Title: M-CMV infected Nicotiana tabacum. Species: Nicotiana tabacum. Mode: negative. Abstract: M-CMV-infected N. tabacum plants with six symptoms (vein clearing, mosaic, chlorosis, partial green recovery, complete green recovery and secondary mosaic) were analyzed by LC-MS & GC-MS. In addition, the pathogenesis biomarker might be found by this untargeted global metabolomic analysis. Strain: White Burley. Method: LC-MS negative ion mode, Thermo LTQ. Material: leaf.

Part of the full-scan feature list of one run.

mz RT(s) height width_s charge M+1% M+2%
316.3 165 1.3e3 2 - - -
317.1 165 1.2e3 4 - - -
443.2 165 9.9e2 2 - - -
250.3 165 1.9e3 2 - - -
622.1 165 7.2e2 2 - - -
236.7 166 5.7e3 4 1 12 -
243.1 166 5.0e3 2 1 23 -
769.4 166 3.9e3 2 1 34 14
389.3 166 3.5e3 2 1 20 -
373.2 166 1.7e3 2 - - -
258.9 166 1.5e3 4 - - -
741.1 166 8.5e2 2 - - -
403.2 166 8.4e2 5 - - -
384.5 166 8.3e2 5 - - -
596.3 166 8.0e2 5 - - -
296.5 166 7.9e2 7 - - -
268.1 166 7.8e2 2 - - -
348.2 166 7.0e2 8 - - -
684.1 166 3.6e3 1 1 31 -
351.2 166 1.4e3 2 - - -
350.3 166 1.1e3 3 - - -
521.3 166 8.3e2 3 - - -
500.9 167 2.4e3 4 1 29 -
367.1 167 1.6e3 3 - - -
535.5 167 1.2e3 5 - - -
291.2 167 1.1e3 3 - - -
347.2 167 1.1e3 3 - - -
670.4 167 9.5e2 3 - - -
428.4 167 9.4e2 3 - - -
641.3 167 8.9e2 2 - - -
516.3 167 7.9e2 4 - - -
494.3 168 2.1e3 3 - - -
206.7 168 2.0e3 10 - - -
441.1 168 1.8e3 2 - - -
395.2 168 1.2e3 2 - - -
510.6 168 8.1e2 4 - - -
548.6 168 1.4e3 2 - - -
549.2 168 1.0e3 4 - - -
293.1 168 1.0e3 4 - - -
559.4 168 1.0e3 4 - - -
445.3 168 8.8e2 6 - - -
280.3 168 8.0e2 7 - - -
377.0 168 7.4e2 4 - - -
146.0 169 5.8e3 44 - - -
697.1 169 4.9e3 2 1 37 14
250.9 169 1.9e3 5 - - -
387.0 169 1.4e3 6 - - -
258.5 169 1.0e3 5 - - -
434.4 169 9.3e2 6 - - -
404.0 169 8.8e2 5 - - -
758.4 169 7.6e2 2 - - -
271.2 169 1.7e3 3 - - -
607.3 169 1.3e3 1 - - -
272.4 169 1.1e3 10 - - -
388.4 169 7.9e2 5 - - -
458.4 170 7.2e2 8 - - -
515.1 170 1.5e3 3 - - -
362.1 170 9.5e2 3 - - -
314.4 170 9.0e2 15 - - -
485.3 170 7.3e2 6 - - -
537.0 171 2.1e3 2 1 23 28
453.4 171 1.9e3 2 - - -
394.2 171 1.5e3 2 - - -
639.5 171 1.4e3 2 - - -
425.3 171 1.4e3 1 - - -
178.1 171 1.3e3 14 - - -
401.2 171 1.2e3 2 - - -
367.3 171 1.1e3 6 - - -
454.5 171 1.1e3 3 - - -
287.1 171 9.3e2 5 - - -
188.1 171 7.7e2 19 - - -
395.1 171 1.7e3 2 1 28 -
265.1 171 1.0e3 2 - - -
392.2 171 8.9e2 3 - - -
263.0 172 5.0e3 2 - - -
389.2 172 3.0e3 3 1 29 21
250.5 172 2.1e3 5 - - -
507.4 172 1.0e3 3 - - -
371.2 172 9.3e2 6 - - -
457.2 172 8.9e2 10 - - -
443.3 172 7.6e2 5 - - -
435.3 172 2.4e3 2 - - -
303.2 172 1.9e3 2 - - -
247.1 172 1.7e3 2 - - -
442.3 172 1.2e3 3 - - -
326.2 172 1.1e3 3 - - -
273.0 172 9.1e2 5 - - -
220.2 172 7.4e2 27 - - -
479.3 173 2.4e3 2 1 32 -
373.2 173 1.9e3 3 - - -
499.2 173 1.6e3 2 - - -
366.5 173 1.3e3 7 - - -
413.2 173 8.8e2 4 - - -
412.2 173 7.7e2 3 - - -
701.5 173 7.5e2 7 - - -
577.3 173 7.0e2 5 - - -
819.8 173 1.0e3 3 - - -
515.4 173 8.6e2 3 - - -
497.3 173 7.2e2 6 - - -
593.4 174 3.0e3 2 1 22 -
431.1 174 1.8e3 3 1 37 -
450.3 174 9.8e2 4 - - -
417.9 174 9.3e2 2 - - -
466.3 174 9.2e2 3 - - -
367.1 174 7.0e2 3 - - -
299.2 174 1.7e3 2 - - -
386.5 174 1.5e3 3 - - -
430.4 174 1.3e3 4 - - -
372.2 174 1.2e3 4 - - -
477.4 174 1.1e3 2 - - -
388.1 174 1.0e3 2 - - -
486.6 174 8.1e2 5 - - -
478.3 174 7.2e2 2 - - -
296.1 175 8.7e2 8 - - -
427.2 175 7.4e2 4 - - -
400.4 175 7.3e2 7 - - -
229.1 175 2.2e3 5 - - -
300.3 175 1.7e3 3 - - -
641.4 175 1.7e3 3 - - -
405.3 175 9.9e2 3 - - -
663.5 175 9.1e2 4 - - -
379.3 175 8.0e2 5 - - -
506.2 175 7.8e2 4 - - -
301.2 175 7.6e2 14 - - -
387.3 176 5.7e3 2 - - -
821.1 176 4.4e3 3 1 49 -
638.3 176 3.3e3 2 1 48 -
493.3 176 2.6e3 2 - - -
820.2 176 2.4e3 3 - - -
403.2 176 2.4e3 2 - - -
857.0 176 2.1e3 3 - - -
585.4 176 1.7e3 2 - - -
238.0 176 1.5e3 2 - - -
263.1 176 1.5e3 2 - - -
602.2 176 1.4e3 4 - - -
642.9 176 1.3e3 2 - - -
455.1 176 1.1e3 2 - - -
267.3 176 1.1e3 7 - - -
842.2 176 1.0e3 3 - - -
287.2 176 8.7e2 3 - - -
861.2 176 7.0e2 4 - - -
618.2 176 5.7e3 3 1 56 -
236.0 176 5.1e3 2 - - -
261.0 176 5.0e3 2 - - -
244.9 176 3.4e3 2 - - -
622.3 176 3.0e3 2 1 31 -
261.8 176 2.7e3 2 - - -
245.9 176 2.7e3 2 - - -
819.2 176 2.7e3 2 - - -
363.3 176 2.1e3 2 1 38 -
359.5 176 2.0e3 4 - - -
600.2 176 1.9e3 3 - - -
825.3 176 1.8e3 1 - - -
839.1 176 1.6e3 2 - - -
329.5 176 1.5e3 2 - - -
536.3 176 1.5e3 2 - - -
854.9 176 1.4e3 3 - - -
470.8 176 1.3e3 5 - - -
434.7 176 1.2e3 4 - - -
451.1 176 1.2e3 3 - - -
440.2 176 1.1e3 2 - - -
258.1 176 1.1e3 3 - - -
438.1 176 1.0e3 3 - - -
441.1 176 9.0e2 3 - - -
487.2 176 7.7e2 6 - - -
436.5 176 7.4e2 10 - - -
878.9 176 7.3e2 2 - - -
586.1 176 7.2e2 2 - - -
284.1 177 5.7e3 3 - - -
467.3 177 5.0e3 2 - - -
293.1 177 3.1e3 2 - - -
305.2 177 2.0e3 3 - - -
439.1 177 2.0e3 3 - - -
433.4 177 1.9e3 2 - - -
453.2 177 1.7e3 4 1 39 -
313.1 177 1.6e3 3 - - -
642.1 177 1.4e3 4 - - -
498.5 177 1.3e3 3 - - -
289.2 177 1.3e3 2 - - -
343.2 177 1.2e3 4 - - -
843.2 177 1.1e3 4 1 83 -
381.3 177 8.2e2 3 - - -
175.2 177 4.7e3 2 - - -
216.2 177 1.9e3 2 - - -
437.1 177 1.9e3 4 - - -
566.4 177 1.1e3 3 1 47 -
887.5 177 8.3e2 1 - - -
352.9 177 7.8e2 2 - - -
464.2 178 1.5e3 2 - - -
350.9 178 1.4e3 5 - - -
332.1 178 1.3e3 4 - - -
601.3 178 1.0e3 2 - - -
513.2 178 9.2e2 8 - - -
357.3 178 1.6e3 3 - - -
465.3 178 1.2e3 2 - - -
316.2 178 1.0e3 7 - - -
563.3 179 9.1e2 16 - - -
414.3 179 5.4e3 2 1 29 9
518.9 179 1.3e3 2 - - -
428.2 179 1.2e3 2 - - -
